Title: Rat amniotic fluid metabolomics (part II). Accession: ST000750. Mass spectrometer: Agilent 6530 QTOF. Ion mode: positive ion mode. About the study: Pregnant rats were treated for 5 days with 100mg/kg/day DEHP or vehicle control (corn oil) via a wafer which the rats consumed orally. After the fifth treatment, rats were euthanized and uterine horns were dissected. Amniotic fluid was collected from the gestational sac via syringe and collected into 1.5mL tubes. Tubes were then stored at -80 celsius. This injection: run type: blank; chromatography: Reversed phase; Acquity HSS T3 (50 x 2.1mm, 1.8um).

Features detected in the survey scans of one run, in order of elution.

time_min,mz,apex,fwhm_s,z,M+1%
23.17,203.143,6.9e3,4,-,-
23.17,557.448,6.9e3,4,1,44
23.17,647.453,6.5e3,2,-,-
23.17,868.548,6.4e3,3,-,-
23.17,657.436,6.4e3,8,1,51
23.17,834.546,6.3e3,4,1,63
23.17,603.493,6.2e3,10,-,-
23.17,408.253,6.2e3,6,-,-
23.17,794.532,6.1e3,7,1,50
23.17,862.559,6.0e3,4,1,56
23.17,421.251,6.0e3,3,-,-
23.17,355.249,6.0e3,3,-,-
23.17,882.583,5.3e3,3,1,59
23.17,444.256,5.2e3,3,-,-
23.17,380.225,5.2e3,4,-,-
23.17,935.724,5.1e3,6,1,55
23.17,567.408,4.7e3,4,-,-
23.17,860.553,4.5e3,2,1,59
23.17,327.221,4.5e3,3,-,-
23.17,808.562,4.5e3,6,1,56
23.17,853.723,4.4e3,5,-,-
23.17,957.679,4.2e3,4,1,61
23.17,878.553,3.9e3,3,1,67
23.17,334.308,3.8e3,2,-,-
23.17,771.529,3.7e3,3,-,-
23.17,852.540,3.7e3,3,-,-
23.17,368.244,3.7e3,3,-,-
23.17,649.466,3.6e3,2,-,-
23.18,601.479,1.8e4,10,1,39
23.18,571.433,1.5e4,8,1,38
23.18,586.419,9.5e3,4,-,-
23.18,587.423,9.0e3,6,1,41
23.18,847.568,6.5e3,6,1,65
23.18,870.556,5.1e3,3,1,52
23.18,691.465,4.3e3,3,1,56
23.19,790.559,1.9e4,3,1,48
23.19,447.375,4.9e3,9,-,-
23.20,421.327,9.0e3,3,-,-
23.21,564.438,1.0e4,4,1,50
23.21,548.892,4.9e3,3,-,-
